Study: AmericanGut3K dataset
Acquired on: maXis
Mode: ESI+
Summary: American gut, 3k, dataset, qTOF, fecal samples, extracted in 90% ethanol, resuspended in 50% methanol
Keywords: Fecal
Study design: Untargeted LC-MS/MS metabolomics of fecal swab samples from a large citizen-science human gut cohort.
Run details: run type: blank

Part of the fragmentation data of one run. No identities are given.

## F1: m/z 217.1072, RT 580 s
132.0436 6
217.1053 100

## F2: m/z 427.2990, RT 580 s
80.9478 5
90.9770 6
218.1103 6
271.1618 7
367.2768 5
382.3375 5
425.2845 6
427.3017 100

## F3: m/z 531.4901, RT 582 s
90.0595 7
119.0855 8
162.0492 8
175.1490 8
185.1157 8
311.2820 7
354.2401 7
365.1646 10
365.1905 7
397.2297 9
415.2191 7
505.8359 11
507.3163 7
531.4888 100

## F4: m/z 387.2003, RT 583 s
80.9439 4
137.0511 4
204.1303 5
283.1280 4
341.1961 25
369.1313 4
385.2147 5
385.2483 18
385.2844 9
385.4171 6
387.1962 100

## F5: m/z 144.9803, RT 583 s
121.9655 100
122.9669 3
131.9602 21
144.9810 19

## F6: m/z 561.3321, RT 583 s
87.0422 6
99.0635 5
145.0800 5
217.1046 5
271.2285 5
282.2865 5
284.8105 5
310.3105 18
395.0067 5
500.5305 5
515.3147 9
524.8762 7
559.3818 100
559.5212 28

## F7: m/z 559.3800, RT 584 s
87.0419 17
88.0465 6
139.0704 8
206.9216 5
231.0588 5
233.1615 5
457.2881 7
469.3027 6
483.2796 5
515.3233 19
556.3040 6
556.3981 5
557.3799 14
559.3850 100

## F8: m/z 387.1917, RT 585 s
95.0490 7
252.8819 5
299.1395 6
333.2426 6
341.1519 6
341.1923 5
342.1956 7
368.2817 4
385.1158 4
385.2136 5
385.2479 20
385.2951 8
385.3314 6
387.1962 100

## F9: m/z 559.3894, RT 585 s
98.9830 8
101.0588 8
203.1274 9
239.1734 7
327.2270 7
471.3260 10
500.9883 9
513.3348 7
516.3257 10
556.3636 9
556.4052 12
557.3377 12
557.4409 9
559.3849 100

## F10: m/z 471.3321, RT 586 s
143.1090 3
181.0853 5
245.1088 3
313.0675 3
332.9716 8
423.3304 5
468.3580 4
468.4203 3
468.5302 3
469.3115 10
469.4538 5
471.3289 100

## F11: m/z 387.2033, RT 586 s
217.0869 6
302.8224 6
330.3361 5
341.1921 15
371.2182 4
385.1501 6
385.2548 30
385.2966 10
387.2010 100

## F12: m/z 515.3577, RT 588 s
113.0637 4
133.1008 5
177.1091 5
208.9117 8
211.0483 4
264.9191 4
359.1667 4
504.3095 5
512.5081 11
512.5607 5
512.5938 5
513.1860 4
513.3713 4
515.3578 100

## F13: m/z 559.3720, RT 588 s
80.9471 7
87.0432 19
109.1022 6
183.0625 10
206.1467 6
283.2675 10
321.1424 5
393.2115 10
473.2843 5
515.3252 9
516.3152 6
556.4109 7
557.3809 5
559.3776 100

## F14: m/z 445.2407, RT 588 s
82.9387 4
107.9678 5
140.0455 3
176.0654 4
211.0403 2
225.0545 4
226.9516 3
277.0488 2
299.1539 2
324.2152 3
399.2363 9
443.3016 18
443.4624 3
445.2410 100

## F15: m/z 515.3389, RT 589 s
217.0925 56
256.2603 41
256.2941 41
283.1699 46
283.2591 100
286.2648 44
327.1996 43
386.9673 39
436.9808 41
512.3854 39
513.2982 63
513.3384 57
513.4035 76
513.4897 41

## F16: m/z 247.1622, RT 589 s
80.9481 4
107.9648 3
124.0863 100
125.0843 4
148.0839 8
165.1131 11
189.1113 5
204.1551 5
230.1444 6

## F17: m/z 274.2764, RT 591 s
106.0881 11
137.0968 6
244.0726 10
257.2701 6
272.1368 10
274.2757 100

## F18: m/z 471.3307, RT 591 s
89.0593 6
133.1009 4
175.0375 4
268.9635 7
302.9572 6
333.1343 12
406.3382 9
468.3581 4
468.5022 5
468.5390 5
468.9617 10
469.2926 6
471.3276 100

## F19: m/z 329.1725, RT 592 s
90.9763 78
133.0832 58
157.0476 89
180.9199 100
191.0719 61
232.1382 89
237.0948 72
327.3816 47

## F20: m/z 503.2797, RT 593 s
143.8923 4
310.9699 6
334.8301 4
367.2023 4
437.2050 5
457.2742 9
458.1451 5
458.2818 9
471.2380 4
500.3706 4
501.1851 4
501.3333 12
501.3762 9
503.2833 100

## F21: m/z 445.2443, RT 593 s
198.0186 4
306.2513 6
329.1892 3
341.1986 5
374.9857 4
399.2315 10
400.2232 4
441.3843 3
442.8714 3
443.2561 6
443.2991 22
443.3397 13
445.2417 100

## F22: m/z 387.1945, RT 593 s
147.9964 5
283.1438 10
323.1984 5
340.3424 3
341.1949 15
368.3789 5
369.1882 5
385.1645 5
385.2550 36
385.2914 15
387.1983 100

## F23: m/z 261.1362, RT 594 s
257.9664 100

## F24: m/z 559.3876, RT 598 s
87.0427 7
88.0427 7
99.0696 6
203.1253 10
264.2758 7
288.2236 6
413.1838 6
458.2833 6
540.3528 5
556.3555 6
556.4040 13
557.3545 10
557.4694 9
559.3805 100

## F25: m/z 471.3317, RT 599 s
147.1147 7
231.1462 5
266.1642 6
301.0044 4
343.0129 6
363.1718 7
385.1830 6
425.2955 7
433.0043 5
468.5405 11
469.2747 4
469.3090 7
469.5323 5
471.3297 100

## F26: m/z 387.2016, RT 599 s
80.9494 3
182.9665 3
204.8424 6
233.2287 4
311.2236 5
313.1115 4
341.1942 17
371.2215 6
385.1739 4
385.2521 23
385.2905 4
387.1961 100

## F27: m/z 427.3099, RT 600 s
90.9769 6
165.0862 10
175.0288 5
257.0582 6
261.1841 4
359.0846 6
382.0945 4
387.2395 5
425.2106 5
425.3654 4
425.4537 14
427.3064 100

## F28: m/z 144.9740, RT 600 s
119.9756 3
121.9665 100
123.9646 3
131.9624 26
133.9595 5

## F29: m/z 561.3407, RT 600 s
86.1014 5
90.9740 4
189.0503 5
210.9960 7
282.2782 9
457.2830 9
467.3094 5
495.3222 4
502.9747 4
515.2671 5
515.3212 15
559.1216 5
559.3810 100
559.5193 31

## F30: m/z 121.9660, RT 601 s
121.9643 100
122.0706 6
122.0959 42

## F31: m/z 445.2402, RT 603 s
85.0989 8
90.9773 7
140.0660 13
174.1267 8
257.1400 5
341.1862 5
386.2444 7
399.2313 30
410.1466 5
417.2584 6
429.3255 8
443.3005 22
443.3275 22
445.2433 100

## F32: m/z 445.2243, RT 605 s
82.9439 20
109.0382 21
180.1098 23
190.1700 25
216.9252 23
218.9045 24
278.1324 32
366.9487 19
377.1945 24
399.2261 19
399.3209 32
400.2531 21
443.2843 79
443.3252 100

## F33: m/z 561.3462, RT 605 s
185.1156 13
215.1023 5
282.2816 15
310.3129 14
392.9334 7
411.2750 10
457.2770 9
473.2756 5
505.3406 5
515.3170 23
531.3011 6
544.5176 7
559.3804 100
559.5062 29

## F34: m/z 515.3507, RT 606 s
85.1019 5
122.9822 6
226.9482 6
283.2599 4
285.8994 6
294.9062 4
326.0230 6
348.9929 6
358.9831 4
386.1608 5
400.2308 4
488.1538 4
512.4991 13
515.3544 100

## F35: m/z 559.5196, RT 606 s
87.0399 30
203.1140 14
221.8870 15
243.9400 14
359.1934 19
372.2201 17
411.2730 31
515.3170 35
516.3365 18
536.3579 20
556.3704 15
557.3738 29
557.4968 27
559.5164 100

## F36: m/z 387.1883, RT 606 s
385.2025 10
385.2483 100
385.2847 31

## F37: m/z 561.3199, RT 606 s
176.9762 5
190.9749 5
239.0876 6
282.2762 8
342.2337 5
457.2770 10
474.8271 5
515.2433 5
515.3045 11
532.2496 6
559.1165 5
559.3844 100
559.5164 40
561.3222 89

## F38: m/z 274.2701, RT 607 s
107.9635 4
240.2394 4
256.2598 6
274.2732 100

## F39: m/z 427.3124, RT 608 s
90.9736 100
190.9658 38
210.9966 54
225.8745 56
276.9394 48
299.3327 40
300.9300 86
368.2036 56
425.1917 50
425.3677 36

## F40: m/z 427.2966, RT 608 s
190.9662 6
277.2151 9
288.9373 5
323.1842 5
367.0762 9
382.2762 7
383.2734 11
401.6758 5
422.3871 9
425.0105 8
425.1965 5
425.2294 9
425.4924 5
427.3018 100

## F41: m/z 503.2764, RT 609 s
162.0504 3
184.8921 3
355.2801 3
399.2389 3
400.2411 4
432.9562 3
433.0510 4
437.2014 4
457.2834 10
458.2619 3
478.5613 5
501.3318 7
501.3666 10
503.2829 100

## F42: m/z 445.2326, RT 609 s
82.9473 6
150.8751 5
158.9624 5
216.9239 4
264.0779 7
310.8316 6
317.0041 5
341.1919 5
388.2405 6
399.2392 22
404.9747 4
443.2949 21
443.3298 17
445.2387 100

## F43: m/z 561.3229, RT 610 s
87.0415 6
152.0348 6
158.9653 6
282.2786 9
310.3127 6
399.0724 7
515.3107 10
516.3198 8
517.2742 7
558.3745 9
559.3780 100
559.5143 22
559.7761 6
561.3260 93

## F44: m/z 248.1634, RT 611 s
80.9466 9
124.0864 100
125.0897 9
148.0869 4
165.1110 4
189.1175 5
191.0094 3
206.1432 11
246.1905 3

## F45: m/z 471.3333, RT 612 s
107.9659 7
123.0838 7
162.9902 6
173.1205 4
291.0994 5
299.9645 6
315.1828 4
355.1523 5
371.1932 11
411.1525 4
428.2698 5
468.2744 5
468.5445 6
471.3329 100

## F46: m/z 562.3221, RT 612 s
226.9598 20
310.3087 16
515.3167 30
516.3253 8
548.2502 10
559.0825 8
559.2925 10
559.3839 100
559.5219 24
560.3079 9
560.3904 34
560.5306 16
560.7948 7
562.3258 42

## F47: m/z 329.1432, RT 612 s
77.0045 50
90.9759 90
162.9971 68
165.1121 52
283.1470 70
312.3193 50
327.3798 100

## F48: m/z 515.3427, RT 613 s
101.0573 7
157.1203 4
162.0809 5
201.1313 4
283.2625 5
349.0447 5
402.1306 3
436.9815 4
447.0957 3
468.3685 3
469.3087 5
489.4831 5
512.5156 10
515.3497 100

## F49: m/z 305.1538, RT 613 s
80.9442 9
217.9878 4
223.1713 6
258.0294 6
303.1215 6
303.1495 10
303.1820 8
305.1554 100

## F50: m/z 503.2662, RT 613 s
175.0306 17
198.0190 22
236.9889 20
353.2505 28
357.1897 18
399.2200 53
401.2436 20
434.9583 17
437.1976 42
457.2190 18
457.2782 100
500.3562 17
501.1263 15
501.3371 82

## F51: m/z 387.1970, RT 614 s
90.9794 5
190.9685 3
313.3322 5
325.1414 6
341.1805 4
385.1837 11
385.2560 32
385.6811 4
387.1974 100

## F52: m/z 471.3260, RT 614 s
79.0557 5
88.9982 7
138.9068 5
173.0148 3
178.0114 6
259.0502 5
296.3247 4
347.1741 3
400.9885 5
423.3227 3
468.4193 3
469.3877 5
471.3275 100

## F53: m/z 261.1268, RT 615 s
90.9759 97
194.0848 100
216.0697 56
259.1126 72

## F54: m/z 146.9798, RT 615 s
123.9637 100
133.9582 17
146.9808 19

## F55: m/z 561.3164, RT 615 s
159.9611 5
226.9454 10
282.2870 15
310.3061 6
376.2082 7
395.1596 6
423.4650 5
433.0012 8
457.2641 7
508.2683 5
515.3119 9
558.3958 6
559.3807 100
559.5167 33

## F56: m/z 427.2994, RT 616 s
122.9826 4
123.0378 5
230.9817 4
249.2537 4
279.1096 5
288.9906 6
291.1283 5
357.2024 5
358.2248 3
384.9649 3
389.2057 5
425.2913 5
425.3575 5
427.3031 100

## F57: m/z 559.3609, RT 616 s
141.1644 33
230.9807 30
232.2191 46
304.9749 35
387.2334 29
399.2341 24
409.4998 45
457.2782 57
458.2857 33
463.8813 35
515.3251 100
543.2310 29
557.3646 51
557.4030 31

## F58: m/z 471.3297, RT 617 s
187.0332 7
249.2200 5
274.1219 6
336.9812 6
360.9460 5
400.9997 6
409.2857 6
432.9996 7
451.3156 6
468.9758 9
469.3120 6
469.3479 12
469.3865 7
471.3298 100

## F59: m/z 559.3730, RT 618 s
87.0425 100
95.0796 27
125.0689 40
261.1347 26
360.9204 34
400.2269 27
417.2221 37
446.9662 28
471.7766 37
495.2831 27
513.2842 35
515.3146 59
516.0087 43
557.3925 74

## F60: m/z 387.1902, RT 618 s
216.9202 27
218.9196 37
275.0301 38
323.1676 25
325.2008 40
341.1423 37
341.1958 45
342.2020 32
344.9768 42
372.3332 22
383.8417 37
384.8034 23
385.2714 100

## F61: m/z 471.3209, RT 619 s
165.0898 5
215.0371 4
283.1627 4
306.8844 4
337.9990 4
338.1419 5
364.1241 3
369.2191 4
380.3257 4
400.9972 5
406.2066 4
452.9812 5
468.5477 3
471.3272 100

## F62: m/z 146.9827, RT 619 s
123.9633 100
126.0058 4
133.9579 12
146.9802 17

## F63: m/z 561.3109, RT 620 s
75.0318 4
90.9748 6
162.9943 5
247.1717 5
257.7772 8
282.2832 4
327.2862 4
350.0754 5
411.2900 6
513.3585 5
515.3223 18
517.3404 4
559.3858 100
559.5150 47

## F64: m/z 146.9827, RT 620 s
80.9479 6
121.9720 5
122.9688 5
123.9633 100
133.9603 18
146.9790 50

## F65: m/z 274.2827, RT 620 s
88.0748 94
204.9868 100
243.1318 44

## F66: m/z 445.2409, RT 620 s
80.9459 3
143.0074 3
184.0735 6
256.0851 3
379.0021 4
389.2386 4
399.1748 4
399.2402 12
400.2313 7
400.9921 3
441.9747 5
442.0448 3
443.3122 18
445.2426 100

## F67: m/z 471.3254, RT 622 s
117.0906 4
120.0948 5
140.0966 6
158.9624 5
175.0314 4
219.0371 6
285.1387 5
285.2220 5
359.9733 4
385.0477 5
468.3375 5
469.2238 13
469.3303 7
471.3275 100

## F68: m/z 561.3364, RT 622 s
186.8886 8
282.0722 6
283.2663 8
310.3113 10
326.2846 7
358.9612 8
392.1172 5
427.2541 6
428.2311 6
458.2947 5
469.3128 9
515.3321 11
559.3795 100
559.5171 94

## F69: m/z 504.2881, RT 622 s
175.1499 24
219.0647 32
320.8458 23
337.0878 21
399.2335 27
437.1899 46
457.2762 100
458.2906 38
501.1911 26
501.2700 22
501.3632 22
502.0993 26
502.3859 53
504.2845 84

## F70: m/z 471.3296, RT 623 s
89.0579 6
135.1078 6
200.9507 6
416.1986 5
429.1883 6
430.9963 4
469.3390 4
469.5327 10
471.3280 100

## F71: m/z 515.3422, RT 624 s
180.1092 42
205.1096 48
228.2312 75
318.1805 62
357.2271 54
440.2476 50
450.9974 56
468.3538 46
469.3462 67
512.4146 88
512.5125 52
512.5828 46
513.2546 67
513.5296 100

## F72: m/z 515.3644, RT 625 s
133.0835 72
178.0499 50
198.0133 67
244.0551 50
249.0843 57
269.1850 74
282.1215 57
304.9689 52
353.2266 50
400.7874 50
467.3440 91
511.3378 65
512.2831 65
512.4985 100

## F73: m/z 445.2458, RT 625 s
140.0400 26
158.9626 23
207.1396 21
240.9608 17
246.8114 19
329.1316 21
341.1772 25
342.2104 23
364.8854 16
399.2326 53
400.2439 23
443.1732 21
443.2569 34
443.2976 100

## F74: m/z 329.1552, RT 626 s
77.0052 5
90.9758 15
151.0765 5
158.9508 7
225.1103 7
261.1264 5
283.1471 8
283.1729 6
286.3106 5
312.3273 6
313.3228 4
327.2206 12
327.3820 9
329.1569 100

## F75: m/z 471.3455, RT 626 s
190.1216 62
205.1039 46
219.0569 87
230.9832 54
249.0353 82
305.1588 62
363.1704 64
380.9328 74
409.1132 46
424.3105 62
427.2615 74
444.2430 44
469.2557 49
469.7970 100

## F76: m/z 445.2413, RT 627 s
167.0566 6
202.0914 4
249.1842 4
343.1734 4
375.1422 4
399.2343 5
443.1448 4
443.3011 19
443.3401 8
445.2403 100

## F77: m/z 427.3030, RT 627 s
163.0031 8
190.9780 7
223.0897 6
226.9521 6
230.9854 5
258.8904 5
290.9580 6
309.1679 5
359.2203 6
373.1982 5
386.9727 8
423.4137 5
425.3234 5
427.3064 100

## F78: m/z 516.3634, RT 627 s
156.9226 54
282.9652 56
285.0652 48
296.9868 52
326.9352 50
355.7259 78
380.1823 36
427.3846 84
443.2849 100
447.9107 52
470.3168 76
511.5880 80
513.2027 38
514.5299 38

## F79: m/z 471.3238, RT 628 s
135.0080 5
236.9944 3
337.2354 5
343.2218 5
387.2298 4
400.9995 4
425.0728 3
426.9507 6
433.0023 3
450.2615 3
468.2628 3
469.2146 4
469.4159 7
471.3287 100

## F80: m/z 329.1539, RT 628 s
90.9762 6
191.8938 7
220.0442 5
235.1635 5
242.1391 8
259.0791 7
283.1516 21
312.3227 9
327.2263 10
329.1581 100

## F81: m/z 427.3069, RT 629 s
90.9753 11
115.0783 4
139.0762 3
162.9944 3
223.0440 5
226.9464 5
247.1275 5
256.8934 3
311.1370 4
384.1867 4
424.1675 3
425.2800 3
425.3092 7
427.3036 100

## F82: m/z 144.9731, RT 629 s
121.9428 6
121.9655 100
122.9686 1
123.9635 4
131.9170 2
131.9339 2
131.9619 14

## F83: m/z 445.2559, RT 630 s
229.0068 18
315.0953 13
341.1862 12
342.1994 20
357.3345 25
399.2315 61
400.2326 19
421.8670 16
442.8519 13
443.0637 19
443.2173 17
443.3048 100
443.4693 23

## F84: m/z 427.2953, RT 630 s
82.9431 6
101.0572 4
121.0999 5
378.9478 5
380.3230 5
409.2810 5
425.2107 3
425.2793 3
427.3014 100

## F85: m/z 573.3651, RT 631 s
80.9475 10
173.0749 7
177.1106 9
200.1217 11
256.2626 9
299.0674 9
439.1877 9
447.2804 7
486.3067 12
513.2792 8
527.3674 7
528.3635 7
571.4089 7
573.3651 100
